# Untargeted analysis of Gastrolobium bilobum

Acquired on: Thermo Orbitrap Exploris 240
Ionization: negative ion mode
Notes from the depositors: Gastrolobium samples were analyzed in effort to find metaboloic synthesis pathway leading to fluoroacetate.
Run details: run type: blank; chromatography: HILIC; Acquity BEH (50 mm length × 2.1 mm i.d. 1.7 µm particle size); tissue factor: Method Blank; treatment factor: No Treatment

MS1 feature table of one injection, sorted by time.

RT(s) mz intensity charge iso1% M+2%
66 216.8835 2.7e4 - - -
66 321.9037 3.3e4 - - -
66 145.9309 3.3e4 - - -
66 145.0394 3.1e4 - - -
66 238.8584 2.8e4 - - -
66 230.9985 2.7e4 - - -
66 115.0037 3.4e4 - - -
66 410.8647 3.3e4 - - -
66 265.8508 3.2e4 - - -
66 80.0016 5.0e4 - - -
66 472.8336 3.6e4 - - -
66 261.8925 3.0e4 - - -
67 227.0554 6.2e4 - - -
67 163.8396 3.8e4 - - -
67 203.0754 2.8e4 - - -
67 326.9034 9.7e4 - - -
67 250.0794 4.1e4 - - -
67 291.8805 3.9e4 - - -
67 161.0456 2.7e4 - - -
67 68.9958 9.8e4 - - -
67 227.0599 6.4e4 - - -
67 273.8913 3.6e4 - - -
67 126.8810 2.8e4 - - -
67 135.0425 2.7e4 - - -
67 238.8581 2.7e4 - - -
67 403.8313 3.0e4 - - -
67 269.1314 4.6e4 - - -
67 138.8601 3.5e4 - - -
68 343.8936 5.7e4 - - -
68 166.9937 4.2e4 - - -
68 185.8454 4.4e4 - - -
68 184.9928 3.9e4 - - -
68 259.8164 3.3e4 - - -
68 203.0737 2.8e4 - - -
68 260.9162 3.4e4 - - -
68 88.0040 6.7e4 - - -
68 234.0343 3.1e4 - - -
68 199.0067 3.6e4 - - -
68 273.8913 3.4e4 - - -
68 488.8075 3.2e4 - - -
69 68.9958 9.5e4 - - -
69 195.8946 3.5e4 - - -
69 121.0394 3.4e4 - - -
69 363.9730 3.3e4 - - -
69 148.9702 4.3e4 - - -
69 216.8832 3.1e4 - - -
69 316.8747 4.1e4 - - -
69 417.8544 3.6e4 - - -
69 191.8617 2.8e4 - - -
69 261.8926 3.6e4 - - -
69 384.8462 3.3e4 - - -
69 210.9834 2.8e4 - - -
69 135.9710 2.7e4 - - -
69 66.0098 8.6e4 - - -
69 205.9233 3.9e4 - - -
69 96.0203 3.5e4 - - -
69 218.8761 3.5e4 - - -
69 101.9809 2.7e4 - - -
69 421.8364 3.3e4 - - -
70 225.9780 4.9e4 - - -
70 144.9433 6.5e4 - - -
70 306.0580 2.9e4 - - -
70 482.7897 2.9e4 - - -
70 325.8623 4.0e4 - - -
70 144.9918 3.3e4 - - -
70 98.9067 3.2e4 - - -
70 159.8694 3.0e4 - - -
70 161.0456 2.9e4 - - -
70 140.9861 2.8e4 - - -
70 210.8673 9.2e4 - - -
70 80.0016 4.7e4 - - -
70 264.9473 4.0e4 - - -
71 212.8643 4.4e4 - - -
71 188.8879 3.4e4 - - -
71 241.9070 4.1e4 - - -
71 82.0285 3.9e4 - - -
71 267.8746 3.1e4 - - -
71 203.9368 4.2e4 - - -
71 166.9936 3.9e4 - - -
71 120.0316 1.6e5 - - -
71 190.9232 4.2e4 - - -
71 203.0738 2.8e4 - - -
71 488.8072 3.3e4 - - -
71 199.0066 3.3e4 - - -
71 383.8481 2.9e4 - - -
71 227.0543 6.2e4 - - -
71 242.8991 4.8e4 - - -
71 237.8863 3.6e4 - - -
71 185.9472 3.2e4 - - -
71 234.0343 2.9e4 - - -
71 217.8778 5.4e4 - - -
72 183.0371 6.0e4 - - -
72 187.9289 4.0e4 - - -
72 294.8305 3.2e4 - - -
72 200.0230 3.1e4 - - -
72 348.8594 3.1e4 - - -
72 213.8835 1.4e5 - - -
72 239.9035 1.4e5 - - -
72 180.9730 3.8e4 - - -
72 262.9761 3.4e4 - - -
72 215.8808 1.4e5 - - -
72 247.8921 4.9e4 - - -
72 356.8289 3.6e4 - - -
72 148.9702 3.2e4 - - -
72 124.9840 2.0e5 - - -
72 188.8947 9.5e4 - - -
72 163.9288 8.8e4 - - -
72 180.9189 5.5e4 - - -
72 63.9926 4.2e4 - - -
72 187.8886 3.4e4 - - -
72 145.9235 2.8e4 - - -
72 275.9060 1.1e5 - - -
72 292.8963 6.6e4 - - -
72 122.8943 6.0e4 - - -
72 267.8744 4.5e4 - - -
72 205.9232 3.8e4 - - -
72 163.8395 3.7e4 - - -
72 191.9283 3.6e4 - - -
72 421.8367 3.4e4 - - -
72 291.8800 3.4e4 - - -
72 230.9985 3.0e4 - - -
72 245.8949 2.9e5 - - -
72 195.9060 1.1e5 - - -
72 183.8483 6.4e4 - - -
72 244.8969 4.2e4 - - -
72 182.9992 3.9e4 - - -
72 169.8340 3.7e4 - - -
72 210.9835 3.3e4 - - -
72 173.0456 3.3e4 - - -
73 240.9021 1.6e5 - - -
73 213.9167 5.3e4 - - -
73 135.0425 3.2e4 - - -
73 186.8976 2.6e5 - - -
73 384.8464 3.2e4 - - -
73 212.8847 2.9e5 - - -
73 168.8871 1.4e5 - - -
73 62.9854 3.1e4 - - -
73 188.8615 1.8e5 - - -
73 355.8491 4.0e4 - - -
73 222.9134 3.1e4 - - -
73 223.9094 2.9e4 - - -
73 194.9243 7.8e4 - - -
73 96.0203 4.6e4 - - -
73 80.0016 4.4e4 - - -
73 135.9709 2.8e4 - - -
73 170.8842 5.5e4 - - -
73 403.8314 4.6e4 - - -
74 141.8681 2.3e5 - - -
74 68.9958 1.0e5 - - -
74 265.8773 9.2e4 - - -
74 363.9731 4.5e4 - - -
74 206.9218 4.2e4 - - -
74 162.9780 4.0e4 - - -
74 171.9469 3.8e4 - - -
74 144.9919 3.6e4 - - -
74 337.8436 2.9e4 - - -
74 191.9322 8.0e4 - - -
74 163.9858 4.6e4 - - -
74 148.9188 4.3e4 - - -
74 191.8612 3.3e4 - - -
74 192.9286 1.9e5 - - -
74 212.8642 3.7e4 - - -
74 192.8405 3.3e4 - - -
74 161.8757 5.8e4 - - -
74 240.8553 4.0e4 - - -
74 82.0285 3.0e4 - - -
74 184.9927 2.7e4 - - -
74 227.0567 6.5e4 - - -
74 195.8946 3.8e4 - - -
75 159.8693 3.9e4 - - -
75 102.9488 1.5e5 - - -
75 424.7973 5.7e4 - - -
75 189.9315 1.5e5 - - -
75 68.0016 1.1e5 - - -
75 68.9958 9.7e4 - - -
75 353.8489 7.6e4 - - -
75 209.9189 6.4e4 - - -
75 228.9047 5.2e4 - - -
75 390.8702 4.5e4 - - -
75 162.9780 3.8e4 - - -
75 145.9309 3.5e4 - - -
75 132.8649 2.8e4 - - -
75 267.8480 4.5e4 - - -
75 290.8537 4.4e4 - - -
75 398.7937 3.6e4 - - -
75 210.8842 3.2e4 - - -
75 187.9289 3.8e4 - - -
75 218.8763 5.8e4 - - -
75 472.8331 3.6e4 - - -
75 340.8546 3.3e4 - - -
76 315.8335 5.2e4 - - -
76 187.8499 3.7e4 - - -
76 203.0742 3.7e4 - - -
76 234.7610 3.4e4 - - -
76 390.8376 3.2e4 - - -
76 163.8974 3.2e4 - - -
76 267.8743 3.3e4 - - -
76 189.8647 2.9e4 - - -
76 122.8943 4.8e4 - - -
76 264.9473 4.0e4 - - -
